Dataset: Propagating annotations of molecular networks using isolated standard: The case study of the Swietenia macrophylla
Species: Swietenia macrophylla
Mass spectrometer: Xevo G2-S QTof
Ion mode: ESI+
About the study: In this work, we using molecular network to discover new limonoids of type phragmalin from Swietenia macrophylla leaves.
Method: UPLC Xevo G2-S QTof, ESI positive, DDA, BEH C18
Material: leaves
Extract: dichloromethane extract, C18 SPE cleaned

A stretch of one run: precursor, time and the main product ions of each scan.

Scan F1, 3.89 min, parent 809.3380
(493.1480, 6)
(511.1598, 12)
(529.1700, 6)
(653.2241, 8)
(671.2342, 16)
(755.2936, 100)
(756.2971, 35)
(773.3044, 56)
(774.3076, 17)
(791.3159, 7)

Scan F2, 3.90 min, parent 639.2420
(257.0792, 48)
(277.1205, 46)
(305.1163, 100)
(337.1400, 57)
(365.1327, 30)
(383.1513, 41)
(401.1394, 40)
(419.1441, 32)
(433.1646, 55)
(461.1592, 28)

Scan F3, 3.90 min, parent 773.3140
(249.1285, 72)
(263.1071, 66)
(277.1205, 56)
(305.1152, 84)
(309.1440, 100)
(333.1113, 71)
(359.1283, 58)
(369.1690, 74)
(433.1263, 81)
(461.1177, 74)

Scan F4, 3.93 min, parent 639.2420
(461.1597, 2)
(479.1690, 5)
(480.1716, 1)
(497.1793, 1)
(543.2218, 4)
(544.2242, 1)
(561.2115, 1)
(579.2228, 3)
(597.2334, 1)
(639.2456, 100)

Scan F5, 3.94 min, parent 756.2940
(493.1472, 2)
(497.1804, 9)
(498.1816, 2)
(515.1906, 11)
(591.2217, 2)
(619.2186, 39)
(620.2194, 9)
(679.2392, 2)
(721.2518, 5)
(756.2894, 100)

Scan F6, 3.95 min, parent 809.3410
(451.1395, 19)
(465.1545, 24)
(479.1322, 25)
(493.1476, 100)
(494.1512, 23)
(511.1589, 89)
(512.1620, 19)
(529.1706, 37)
(611.2149, 32)
(755.2922, 28)

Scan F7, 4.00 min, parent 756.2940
(497.1795, 10)
(498.1826, 3)
(515.1901, 11)
(591.2270, 2)
(619.2186, 36)
(620.2219, 10)
(621.2120, 2)
(721.2507, 6)
(722.2510, 2)
(756.2883, 100)

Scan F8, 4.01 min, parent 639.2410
(257.0786, 53)
(305.1140, 100)
(333.1124, 52)
(373.1419, 21)
(383.1462, 34)
(401.1387, 72)
(433.1635, 37)
(435.1824, 30)
(461.1630, 31)
(479.1701, 30)

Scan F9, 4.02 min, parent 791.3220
(347.1252, 48)
(391.1166, 37)
(405.1295, 41)
(423.1410, 38)
(451.1404, 41)
(479.1341, 36)
(483.1678, 30)
(493.1505, 76)
(497.1416, 32)
(511.1577, 100)

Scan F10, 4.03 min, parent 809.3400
(249.1225, 73)
(263.1010, 64)
(275.1025, 64)
(277.1187, 100)
(289.1098, 48)
(291.0973, 52)
(305.1166, 96)
(317.1193, 95)
(319.1300, 52)
(361.1370, 72)

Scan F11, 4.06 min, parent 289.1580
(147.0788, 11)
(159.0783, 94)
(159.1146, 9)
(160.0821, 17)
(161.0960, 19)
(173.0906, 13)
(177.0857, 13)
(243.1720, 10)
(271.1667, 100)
(272.1734, 16)

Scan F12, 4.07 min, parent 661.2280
(331.1319, 18)
(345.1469, 38)
(373.1417, 38)
(383.1266, 12)
(401.1373, 61)
(415.1527, 100)
(416.1546, 16)
(433.1615, 12)
(461.1563, 11)
(479.1681, 21)

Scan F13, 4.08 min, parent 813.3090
(277.1213, 66)
(305.1124, 73)
(331.1302, 63)
(359.1256, 75)
(405.1360, 58)
(433.1266, 57)
(437.1588, 57)
(451.1388, 100)
(493.1525, 72)
(511.1581, 62)

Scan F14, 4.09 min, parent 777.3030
(259.1129, 39)
(263.1027, 53)
(273.1230, 30)
(277.1190, 37)
(279.1342, 31)
(305.1093, 100)
(306.1114, 33)
(337.1405, 32)
(347.1317, 39)
(355.1526, 60)

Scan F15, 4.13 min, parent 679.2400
(345.1446, 36)
(355.1314, 38)
(359.1276, 38)
(373.1420, 87)
(401.1363, 100)
(402.1394, 37)
(419.1477, 50)
(433.1627, 54)
(461.1589, 94)
(479.1669, 42)

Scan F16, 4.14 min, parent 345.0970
(149.0144, 8)
(151.0299, 61)
(176.0264, 8)
(195.0878, 11)
(198.0351, 22)
(224.0363, 22)
(225.0457, 100)
(226.0526, 10)
(252.0564, 30)
(253.0600, 6)

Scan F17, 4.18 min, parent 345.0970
(151.0304, 61)
(195.0894, 10)
(227.0610, 4)
(252.0568, 100)
(253.0597, 8)

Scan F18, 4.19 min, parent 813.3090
(155.0679, 100)
(267.1000, 47)
(277.1221, 48)
(305.1162, 69)
(313.1165, 52)
(351.1224, 47)
(387.1206, 51)
(393.1303, 52)
(425.1631, 62)
(479.1308, 47)

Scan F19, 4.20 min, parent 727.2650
(207.1108, 46)
(225.0929, 39)
(245.0933, 48)
(247.1058, 57)
(249.1232, 46)
(259.1108, 100)
(277.1190, 49)
(287.0998, 53)
(305.1147, 83)
(355.1456, 83)

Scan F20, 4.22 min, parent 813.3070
(693.2224, 1)
(711.2388, 1)
(777.2801, 2)
(795.2889, 24)
(796.2913, 6)
(797.2972, 1)
(813.3004, 100)

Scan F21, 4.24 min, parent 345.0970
(151.0304, 65)
(152.0300, 4)
(195.0893, 12)
(227.0616, 6)
(252.0566, 100)
(253.0597, 7)
(254.0565, 4)

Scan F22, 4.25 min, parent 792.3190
(155.0683, 100)
(331.1154, 56)
(359.1099, 71)
(360.1136, 22)
(441.1149, 20)
(453.1512, 20)
(485.1803, 48)
(511.1606, 16)
(513.1744, 88)
(573.1995, 24)

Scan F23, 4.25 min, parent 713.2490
(259.1078, 36)
(263.1097, 19)
(277.1234, 21)
(287.1010, 18)
(291.1007, 22)
(305.1154, 44)
(306.1191, 26)
(337.1428, 26)
(355.1525, 100)
(433.1266, 28)

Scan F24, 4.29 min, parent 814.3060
(359.1110, 10)
(513.1728, 21)
(573.1974, 8)
(635.2031, 8)
(677.2238, 78)
(678.2244, 18)
(693.2220, 8)
(777.2788, 11)
(795.2911, 14)
(814.2954, 100)

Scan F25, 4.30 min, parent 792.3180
(155.0692, 94)
(331.1179, 48)
(359.1089, 100)
(451.1395, 26)
(485.1761, 54)
(493.1443, 29)
(511.1597, 61)
(513.1747, 98)
(514.1797, 34)
(573.1935, 27)

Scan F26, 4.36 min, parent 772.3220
(369.1676, 26)
(403.1716, 13)
(421.1635, 10)
(429.1909, 29)
(453.1884, 14)
(481.1805, 18)
(509.2160, 100)
(510.2185, 23)
(511.1592, 14)
(513.2090, 45)

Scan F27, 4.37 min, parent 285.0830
(154.0651, 20)
(166.0636, 12)
(181.0716, 26)
(182.0817, 14)
(197.0266, 100)
(198.0343, 50)
(199.0236, 6)
(199.0399, 8)
(213.0459, 28)
(214.0516, 8)

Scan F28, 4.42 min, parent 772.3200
(243.0525, 29)
(285.1004, 31)
(369.1697, 49)
(469.1496, 41)
(481.1888, 26)
(509.2178, 100)
(511.1641, 31)
(513.1827, 25)
(513.2114, 39)
(514.2151, 31)

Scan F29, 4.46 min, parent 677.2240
(389.1354, 15)
(435.1413, 39)
(449.1556, 22)
(477.1499, 19)
(495.1668, 20)
(537.1716, 16)
(617.2039, 99)
(618.2060, 27)
(635.2109, 19)
(677.2242, 100)

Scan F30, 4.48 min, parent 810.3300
(273.1263, 74)
(291.1356, 60)
(331.1183, 49)
(385.1270, 100)
(391.1526, 43)
(393.1670, 99)
(411.1795, 76)
(417.1454, 55)
(417.1602, 69)
(461.1581, 66)
